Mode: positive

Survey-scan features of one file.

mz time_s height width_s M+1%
123.040 315 1.1e4 124 -
238.216 316 4.9e3 3 -
839.662 317 5.4e3 3 -
839.261 317 4.5e3 3 24
358.217 317 9.7e3 3 30
839.461 317 5.6e3 3 -
174.127 319 2.3e4 3 13
280.263 320 4.1e4 3 17
298.272 320 6.8e3 3 -
387.319 320 3.6e4 3 20
324.233 321 1.0e4 2 -
134.117 321 4.6e3 122 -
372.233 322 6.9e3 3 31
272.933 323 8.3e3 70 -
437.193 325 2.3e4 3 20
453.168 325 7.1e3 4 25
415.211 325 7.0e3 3 29
438.194 325 4.4e3 4 20
110.008 325 1.4e4 106 -
429.368 326 1.7e4 3 22
346.197 326 1.6e4 3 16
268.264 326 7.1e3 3 -
268.261 327 7.2e3 3 -
459.465 327 3.4e4 2 -
238.109 327 3.1e4 3 22
325.139 327 9.4e3 2 18
159.076 327 8.4e3 3 -
307.127 327 8.3e3 2 18
482.317 327 6.3e3 3 -
230.122 327 5.5e3 3 38
521.217 327 5.2e3 3 31
288.200 328 1.7e4 3 16
337.234 329 4.5e3 5 22
370.294 329 7.4e3 3 -
293.208 329 4.5e3 6 -
468.307 330 9.5e3 3 23
302.305 330 3.3e4 3 18
158.027 330 2.2e4 125 -
279.092 330 1.0e4 38 -
457.229 330 6.7e3 3 -
